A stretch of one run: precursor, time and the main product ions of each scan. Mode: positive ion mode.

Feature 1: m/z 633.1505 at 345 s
633.151,1000; 596.168,6; 573.545,5; 448.118,7; 447.125,9; 432.096,5; 431.082,5; 375.100,5; 374.100,21; 373.100,45; 372.129,15; 372.104,17; 372.069,6; 371.106,18; 359.064,9; 358.073,24; 357.070,24; 356.075,23; 355.074,11; 299.079,11; 297.081,7; 286.018,10; 285.012,6; 270.000,5; 225.068,7; 224.060,9; 223.064,18

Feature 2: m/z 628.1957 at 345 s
595.151,42; 447.111,119; 447.056,34; 446.121,35; 445.122,178; 430.075,37; 429.094,163; 374.074,54; 373.101,153; 372.106,354; 371.102,790; 361.031,62; 359.031,134; 358.064,95; 357.068,95; 356.073,289; 355.071,1000; 341.020,110; 301.063,64; 299.060,182; 297.080,100; 285.009,175; 283.041,39; 282.051,33; 281.052,269; 268.000,50; 267.004,162; 233.068,34; 227.040,57; 225.051,121; 224.063,82; 223.063,534; 207.032,105; 167.055,105; 134.075,33; 121.014,39

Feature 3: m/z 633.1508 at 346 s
633.152,1000; 631.368,12; 630.813,12; 630.566,15; 628.039,16; 588.355,18; 573.307,23; 569.693,13; 551.094,16; 547.276,12; 496.274,15; 477.394,12; 447.120,33; 432.090,18; 400.776,12; 382.813,12; 381.007,16; 374.102,13; 373.101,111; 372.098,19; 371.104,50; 362.923,23; 360.022,14; 357.786,15; 357.069,97; 355.069,54; 352.804,12; 341.041,13; 313.045,12; 298.081,14; 277.149,15; 225.054,12; 224.070,28; 223.063,28; 223.029,17; 182.949,12

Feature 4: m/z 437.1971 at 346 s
437.194,1000; 435.293,85; 435.201,80; 434.303,125; 419.216,59; 377.322,59; 363.277,54; 343.243,95; 325.098,71; 251.134,47; 236.087,73; 233.075,64; 231.000,57; 200.865,85; 199.146,69; 168.976,57; 147.040,95; 140.905,50; 140.069,95; 136.120,59; 107.968,59; 80.948,161

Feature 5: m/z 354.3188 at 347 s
354.320,377; 351.331,67; 350.325,71; 340.050,49; 332.305,233; 332.053,44; 331.305,1000; 329.286,69; 313.915,42; 313.289,352; 312.287,64; 311.138,69; 295.287,133; 289.255,75; 268.251,64; 267.991,66; 267.117,53; 262.918,51; 233.199,66; 225.224,44; 171.121,66; 147.087,66; 141.111,66; 132.088,46; 131.085,40; 125.136,46; 121.067,78; 117.074,211; 113.079,135; 103.059,78; 97.100,49; 95.017,148; 93.038,76; 79.001,73; 77.002,91; 75.027,51

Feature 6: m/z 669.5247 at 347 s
669.521,1000; 667.642,114; 666.898,60; 666.764,73; 666.646,246; 654.505,97; 645.609,110; 643.591,99; 642.914,106; 610.424,86; 593.353,56; 584.427,104; 508.935,108; 507.411,438; 507.355,76; 505.112,58; 473.142,69; 444.274,76; 433.300,80; 392.936,56; 391.309,143; 387.385,84; 341.014,102; 340.231,54; 339.228,73; 311.297,156; 283.262,65; 258.936,56; 215.018,54; 214.010,82; 202.095,69; 180.995,67; 141.051,80; 122.015,86; 121.018,71; 118.998,78

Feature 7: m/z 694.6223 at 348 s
694.627,1000; 692.493,65; 692.417,35; 692.263,72; 679.584,52; 678.692,57; 678.603,83; 677.578,124; 676.615,172; 675.606,250; 665.610,35; 645.250,41; 642.292,113; 640.350,85; 634.124,57; 629.520,91; 610.963,57; 580.351,59; 562.160,89; 552.377,43; 549.495,126; 499.775,83; 494.360,78; 477.211,37; 464.716,72; 440.322,61; 355.796,59; 345.315,46; 312.303,65; 285.811,76; 241.014,65; 237.096,57; 222.108,96; 212.982,63; 198.855,87; 184.889,85

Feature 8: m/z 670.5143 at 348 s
670.524,1000; 668.651,177; 667.722,126; 667.639,303; 667.601,174; 666.655,144; 655.503,102; 653.507,132; 651.536,105; 647.587,87; 645.607,102; 644.585,180; 638.454,102; 583.415,192; 568.383,165; 509.416,114; 508.423,177; 507.416,333; 507.213,102; 507.140,120; 438.960,81; 436.871,99; 407.305,81; 383.196,84; 340.223,90; 339.239,237; 317.087,81; 311.300,333; 284.267,84; 269.065,123; 267.093,102; 237.107,90; 205.046,81; 180.094,129; 172.016,90; 96.922,108

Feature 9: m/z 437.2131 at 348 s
435.308,441; 435.281,475; 357.165,1000; 342.051,407; 304.091,559; 252.969,441; 222.123,559; 221.918,457; 213.992,559; 205.096,847; 80.948,729

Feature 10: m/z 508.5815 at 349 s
508.584,1000; 506.141,53; 498.335,77; 489.387,55; 477.238,100; 469.135,41; 459.834,94; 451.222,43; 445.976,83; 443.430,45; 416.177,77; 411.198,65; 381.337,39; 353.101,55; 335.151,59; 331.195,43; 324.104,63; 309.136,81; 283.226,47; 256.262,41; 228.238,77; 216.925,65; 198.182,63; 184.888,83; 143.101,39; 80.948,79

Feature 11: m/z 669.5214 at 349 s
669.525,1000; 667.655,142; 667.471,60; 667.314,93; 666.640,224; 655.510,109; 653.518,76; 653.483,102; 651.542,82; 645.598,58; 611.262,60; 601.486,100; 576.420,76; 512.183,60; 507.421,113; 445.028,71; 391.314,67; 377.225,58; 357.769,87; 340.221,76; 326.693,118; 324.988,56; 321.191,111; 314.297,71; 311.294,207; 286.930,111; 286.898,89; 284.820,82; 260.010,64; 250.912,67; 245.024,73; 210.989,69; 177.130,69; 171.064,64; 137.008,67; 90.977,71

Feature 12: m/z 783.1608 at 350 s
783.172,1000; 781.599,83; 781.191,100; 781.112,142; 779.573,107; 779.523,118; 734.892,100; 690.592,66; 660.011,107; 651.960,114; 607.343,111; 601.435,83; 595.602,59; 566.127,149; 564.117,76; 558.772,173; 537.924,73; 531.946,107; 530.366,93; 527.047,69; 497.011,76; 481.745,97; 472.293,100; 455.037,66; 420.724,97; 400.729,118; 377.714,104; 371.102,97; 367.200,76; 358.068,83; 339.234,86; 299.062,107; 252.960,118; 243.845,135; 167.079,118; 91.074,93

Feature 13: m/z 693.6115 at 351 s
693.616,1000; 691.515,32; 690.556,25; 678.585,22; 677.590,66; 675.603,132; 651.005,29; 586.134,23; 579.201,34; 564.121,26; 549.489,69; 548.934,24; 527.292,29; 524.905,25; 508.385,29; 471.993,25; 439.307,26; 437.000,35; 434.296,29; 419.754,28; 411.091,24; 388.860,26; 363.216,28; 354.218,28; 349.195,33; 345.207,42; 344.771,23; 342.770,49; 311.291,45; 303.002,24; 270.978,31; 209.023,23; 193.006,25; 156.102,25; 140.152,36; 106.967,36

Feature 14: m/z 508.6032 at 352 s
506.231,396; 466.219,583; 453.268,375; 439.792,604; 416.725,396; 407.225,771; 395.199,375; 386.809,375; 374.817,687; 339.087,396; 331.766,458; 321.128,687; 296.775,437; 286.835,375; 268.884,521; 257.306,729; 242.855,625; 190.911,396; 156.042,541; 107.964,1000; 80.945,500

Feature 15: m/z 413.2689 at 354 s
413.272,1000; 411.351,84; 377.294,70; 360.244,67; 343.767,61; 299.846,50; 299.082,106; 295.297,111; 272.969,123; 205.157,111; 196.877,95; 177.163,72; 155.109,153; 119.082,97

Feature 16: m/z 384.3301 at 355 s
384.328,1000; 382.331,140; 369.280,68; 347.795,37; 340.868,56; 338.416,31; 338.345,66; 337.332,44; 328.788,56; 325.835,56; 299.060,38; 232.963,63; 210.823,54; 140.905,45; 83.083,49; 80.946,72

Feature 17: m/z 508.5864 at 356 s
508.584,1000; 506.417,29; 506.342,43; 503.660,38; 489.793,34; 486.984,34; 463.950,43; 460.822,57; 393.293,50; 385.759,45; 372.261,39; 366.386,43; 361.267,36; 351.179,43; 336.840,36; 329.825,50; 327.291,82; 289.265,48; 284.333,39; 271.270,38; 256.262,66; 219.057,45; 198.860,29; 196.862,34; 188.971,84; 184.893,36; 137.054,52

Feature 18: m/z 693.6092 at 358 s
693.614,1000; 690.635,30; 690.567,32; 678.600,58; 676.617,47; 675.604,36; 675.183,36; 649.987,37; 649.348,37; 645.095,27; 625.407,32; 617.782,26; 550.475,28; 549.468,84; 524.975,33; 502.814,27; 472.251,45; 447.373,31; 441.330,34; 440.319,48; 428.802,30; 367.242,58; 335.838,33; 313.277,34; 284.957,33; 281.847,28; 280.260,31; 267.911,42; 256.828,35; 249.852,42; 223.880,36; 197.077,39; 191.883,35; 156.949,39; 122.015,43; 121.014,49

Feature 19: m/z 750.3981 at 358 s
747.555,67; 746.709,83; 746.486,60; 733.232,63; 729.604,60; 715.684,123; 712.378,247; 712.336,63; 711.381,293; 710.386,300; 709.377,1000; 693.344,60; 659.688,110; 637.037,70; 594.565,77; 560.135,113; 524.457,60; 476.674,110; 442.724,73; 413.279,67; 410.864,110; 397.306,83; 395.175,57; 387.199,107; 384.940,63; 360.306,103; 347.145,103; 277.909,103; 267.776,100; 243.027,100; 224.991,80; 217.945,120; 196.869,117; 178.063,97; 90.979,110; 82.942,93

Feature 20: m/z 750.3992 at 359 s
750.405,64; 747.520,80; 735.752,94; 730.420,66; 712.361,109; 711.377,873; 710.380,625; 709.379,1000; 709.264,116; 673.516,83; 647.883,64; 631.416,83; 609.336,59; 540.915,71; 509.874,73; 501.810,90; 476.794,71; 470.794,99; 465.328,66; 463.998,87; 438.204,78; 432.794,92; 420.881,66; 399.880,66; 372.902,66; 335.062,76; 310.872,66; 304.976,78; 283.277,90; 271.981,66; 256.816,61; 245.083,106; 211.007,64; 175.094,61; 158.984,61; 137.133,78

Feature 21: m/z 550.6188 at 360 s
548.612,309; 547.674,333; 547.405,518; 531.243,309; 529.924,358; 511.289,197; 506.983,321; 490.394,346; 468.848,346; 447.246,383; 438.753,247; 437.163,358; 434.242,358; 416.894,506; 413.127,284; 382.011,210; 355.103,284; 344.787,296; 312.969,444; 299.352,1000; 298.344,938; 285.966,309; 268.925,444; 256.780,383; 249.904,432; 191.980,518; 184.891,358; 144.007,346; 107.956,321; 80.946,951

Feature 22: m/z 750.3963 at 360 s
748.564,73; 746.562,70; 734.751,82; 713.388,112; 712.385,155; 711.374,512; 710.975,73; 710.363,315; 709.381,1000; 709.290,82; 695.319,91; 693.348,127; 693.268,70; 665.582,82; 664.486,79; 661.042,115; 656.264,73; 637.948,91; 637.283,67; 608.562,76; 533.752,82; 524.252,91; 479.385,73; 464.825,91; 439.136,67; 414.056,85; 391.112,91; 389.252,79; 379.152,97; 342.771,85; 266.826,88; 264.849,70; 231.092,100; 225.882,103; 219.092,124; 184.071,85

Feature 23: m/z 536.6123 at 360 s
536.616,1000; 534.592,8; 534.196,7; 533.589,9; 521.239,9; 516.847,11; 494.892,8; 489.807,10; 471.787,12; 414.180,12; 391.053,8; 366.937,7; 358.776,8; 355.074,10; 350.806,7; 345.075,7; 337.795,7; 300.308,21; 300.233,8; 299.309,61; 284.330,28; 284.288,25; 283.282,33; 282.324,11; 282.282,187; 281.300,27; 256.896,7; 249.990,10; 226.073,12; 224.878,8; 201.780,7; 198.866,8; 184.887,9; 158.967,8; 158.069,9; 82.944,9

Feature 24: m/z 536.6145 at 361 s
536.614,1000; 534.599,9; 534.426,7; 534.299,9; 533.854,7; 478.266,8; 475.298,6; 461.200,7; 453.793,7; 450.792,7; 418.720,6; 371.852,6; 371.160,8; 369.802,8; 364.750,6; 350.075,7; 310.309,17; 309.151,6; 302.963,7; 300.313,8; 299.305,44; 299.139,6; 284.330,20; 284.285,8; 283.284,25; 282.281,145; 281.299,36; 279.339,7; 257.112,6; 251.009,8; 242.849,9; 220.840,8; 213.018,6; 208.887,8; 206.904,9; 196.860,6

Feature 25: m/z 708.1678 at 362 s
708.174,1000; 694.346,82; 663.454,99; 623.585,79; 617.458,102; 607.397,79; 587.543,128; 555.776,79; 540.989,125; 533.412,90; 522.778,79; 472.187,111; 448.121,82; 424.895,93; 400.722,105; 395.241,105; 392.732,87; 389.093,90; 379.315,96; 374.119,99; 372.824,99; 359.061,96; 327.154,137; 305.978,79; 297.087,79; 291.756,85; 268.999,87; 265.313,85; 257.233,76; 232.132,96; 218.930,105; 190.906,114; 177.016,120; 117.959,137; 117.092,82; 82.947,122

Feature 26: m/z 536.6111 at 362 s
536.614,1000; 534.606,21; 534.248,7; 522.516,6; 520.976,9; 520.437,6; 518.780,8; 471.804,10; 469.417,8; 453.773,6; 442.812,6; 364.158,9; 355.071,8; 329.910,7; 311.341,9; 302.285,9; 301.314,9; 300.311,40; 299.306,180; 289.848,8; 284.332,17; 283.284,58; 282.280,294; 281.297,88; 239.238,9; 200.867,15; 191.074,8

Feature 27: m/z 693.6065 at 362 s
693.616,1000; 690.483,61; 678.599,34; 677.587,72; 676.603,258; 675.600,141; 675.446,43; 666.307,34; 634.435,34; 629.025,36; 581.589,30; 574.986,42; 549.463,32; 472.785,31; 457.704,34; 441.307,41; 439.318,65; 431.917,32; 425.354,34; 401.739,38; 399.327,38; 370.015,47; 361.784,38; 356.780,59; 353.271,36; 342.890,50; 340.967,35; 311.301,28; 301.800,34; 297.819,49; 290.075,39; 284.806,28; 277.039,58; 258.813,35; 223.065,38; 206.895,41

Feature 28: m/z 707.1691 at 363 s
707.169,1000; 704.526,8; 704.224,10; 700.629,7; 693.299,8; 691.611,8; 671.165,10; 670.184,6; 644.009,14; 619.914,7; 523.702,7; 521.129,8; 482.988,7; 476.405,7; 448.125,12; 447.132,10; 445.131,7; 431.101,10; 431.003,8; 429.099,8; 373.099,13; 372.340,10; 371.104,33; 361.032,7; 356.069,9; 344.015,6; 343.017,13; 328.968,7; 309.273,7; 283.053,14; 281.061,7; 258.817,7; 224.109,7; 224.069,26; 223.062,16; 202.077,8

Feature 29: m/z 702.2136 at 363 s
698.554,59; 591.810,61; 559.534,62; 513.371,76; 503.106,109; 463.132,61; 446.103,62; 445.122,550; 431.093,147; 430.091,243; 429.092,415; 373.097,100; 372.105,353; 371.219,56; 371.103,1000; 361.040,119; 360.769,61; 360.034,105; 359.068,56; 359.027,278; 357.073,309; 356.065,128; 355.069,616; 341.017,190; 333.900,56; 300.059,76; 299.065,158; 297.085,96; 285.014,144; 281.052,222; 267.001,79; 225.056,67; 223.065,372; 182.988,61; 149.043,170; 147.066,62

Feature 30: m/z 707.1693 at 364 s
707.168,1000; 644.030,7; 448.114,6; 447.116,10; 446.129,7; 431.082,7; 379.314,5; 374.113,7; 373.101,17; 372.108,15; 371.098,12; 357.074,17; 356.068,6; 355.068,7; 300.066,5; 299.086,6; 299.061,7; 226.045,6; 225.053,6; 223.066,11

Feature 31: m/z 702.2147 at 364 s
519.141,108; 447.122,202; 446.117,149; 445.118,428; 432.112,67; 432.085,76; 431.090,154; 430.097,138; 429.089,367; 389.118,74; 373.120,139; 373.100,150; 372.104,195; 371.104,873; 360.035,89; 359.028,151; 357.070,151; 356.074,216; 355.071,1000; 341.025,124; 341.000,68; 301.058,134; 299.064,448; 298.079,78; 297.083,315; 285.011,142; 281.052,278; 269.000,112; 267.993,67; 267.000,111; 225.056,61; 224.064,198; 223.063,322; 208.033,61; 207.031,63; 206.890,74

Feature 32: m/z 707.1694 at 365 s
707.170,1000; 704.185,18; 694.521,13; 693.600,19; 692.619,13; 691.600,12; 671.383,12; 629.121,13; 613.417,13; 608.095,15; 541.137,12; 447.131,14; 440.815,12; 433.086,12; 430.089,18; 376.849,13; 372.100,23; 367.280,13; 362.742,12; 357.068,26; 342.000,18; 340.998,12; 302.078,13; 301.079,14; 300.067,15; 283.049,13; 276.811,15; 268.997,16; 266.025,14; 245.053,15; 242.842,17; 225.889,18; 214.993,13; 207.028,17; 206.895,26; 151.150,15

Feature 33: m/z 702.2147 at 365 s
700.237,235; 699.750,209; 698.563,294; 677.017,229; 669.393,301; 644.001,327; 641.466,314; 627.516,235; 562.569,203; 559.515,542; 462.178,190; 453.720,196; 445.124,288; 433.016,203; 432.103,242; 429.089,732; 373.107,255; 371.101,1000; 360.037,196; 359.033,229; 356.073,863; 355.072,836; 303.840,235; 299.065,444; 297.084,301; 286.008,242; 283.050,255; 281.048,222; 259.260,222; 227.042,235; 225.040,431; 223.064,726; 198.861,196; 196.876,203; 190.903,235; 167.053,229

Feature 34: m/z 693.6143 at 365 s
693.613,1000; 691.694,43; 691.512,40; 691.444,52; 691.385,50; 690.500,34; 678.704,38; 677.601,157; 676.641,35; 676.592,92; 675.604,72; 671.861,60; 637.714,35; 636.472,37; 634.915,41; 612.986,46; 595.519,46; 593.959,32; 538.627,37; 528.138,43; 521.179,35; 507.093,35; 496.348,53; 478.758,29; 450.975,32; 439.319,101; 407.990,56; 396.163,38; 355.265,34; 342.800,46; 311.299,95; 278.830,35; 257.963,37; 256.834,55; 196.874,31; 167.143,50

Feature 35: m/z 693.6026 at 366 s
691.520,648; 691.462,287; 690.450,324; 679.564,259; 678.593,232; 677.605,278; 676.706,315; 676.600,1000; 675.599,945; 674.524,222; 622.983,389; 575.342,482; 559.533,306; 537.541,222; 517.082,278; 508.140,213; 506.981,232; 497.153,296; 469.837,259; 462.133,259; 459.711,408; 449.823,241; 441.262,333; 439.311,296; 425.701,380; 354.166,306; 333.198,232; 315.194,213; 251.139,259; 244.934,241; 244.847,417; 241.139,259; 208.107,287; 206.895,287; 190.905,278; 80.949,306

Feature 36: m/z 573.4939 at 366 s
573.498,1000; 571.258,82; 570.609,288; 570.574,127; 570.343,89; 527.236,72; 527.091,82; 523.362,72; 505.128,79; 424.006,134; 414.969,123; 412.299,92; 401.880,171; 343.230,82; 334.126,137; 302.798,89; 284.206,72; 209.022,86; 196.848,103; 186.895,55; 158.963,99; 134.023,116; 123.042,274

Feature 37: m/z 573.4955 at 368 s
573.495,1000; 571.477,47; 570.605,77; 570.565,47; 570.416,36; 498.253,47; 488.988,53; 486.831,40; 472.786,43; 457.930,60; 426.796,47; 413.888,49; 409.223,45; 409.156,60; 404.795,49; 404.061,36; 399.294,49; 399.265,53; 366.980,87; 350.865,62; 248.861,42; 239.885,94; 238.965,68; 131.071,49; 97.098,76

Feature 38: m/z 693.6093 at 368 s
693.612,1000; 690.456,43; 679.671,49; 678.682,49; 677.600,61; 676.613,40; 675.654,38; 675.598,182; 654.997,39; 646.289,38; 639.555,57; 626.057,38; 616.991,36; 591.449,45; 577.350,47; 575.509,45; 567.009,56; 559.508,73; 547.476,57; 538.695,34; 524.702,47; 490.288,36; 468.943,38; 441.515,54; 440.315,59; 439.328,36; 330.977,34; 316.213,34; 237.227,39; 216.930,35; 198.857,46; 190.060,36; 183.149,57; 178.006,35; 152.069,45; 107.966,53

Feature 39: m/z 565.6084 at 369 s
565.612,1000; 563.339,24; 563.038,15; 562.573,16; 562.382,18; 558.303,26; 547.589,17; 542.343,27; 523.837,15; 518.145,15; 508.745,15; 507.409,16; 492.332,15; 476.214,15; 465.057,15; 443.351,15; 401.786,13; 401.174,14; 390.107,24; 327.335,22; 314.211,15; 312.330,76; 311.286,14; 310.311,107; 309.344,22; 286.893,19; 285.336,14; 282.284,21; 272.834,22; 269.993,14; 236.879,14; 222.980,15; 216.927,15; 209.078,17; 152.043,16; 107.084,14

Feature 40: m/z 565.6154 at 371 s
565.613,1000; 563.811,18; 563.605,25; 563.315,20; 556.065,30; 542.828,14; 532.319,15; 523.401,24; 522.963,16; 446.311,19; 446.140,17; 436.736,15; 405.211,18; 393.167,18; 350.999,15; 344.783,20; 342.768,16; 341.206,18; 339.797,19; 334.963,17; 328.356,24; 327.334,15; 312.324,36; 310.313,41; 300.808,16; 299.307,32; 298.355,19; 282.279,41; 281.292,15; 272.811,16; 267.122,15; 257.936,23; 252.877,15; 145.924,23; 138.911,20; 107.966,19

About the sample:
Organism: Homo sapiens
Acquired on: maXis
Study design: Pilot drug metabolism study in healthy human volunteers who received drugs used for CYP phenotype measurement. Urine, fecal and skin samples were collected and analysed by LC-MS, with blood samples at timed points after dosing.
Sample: run type: standard
Project: DrugMetabolism
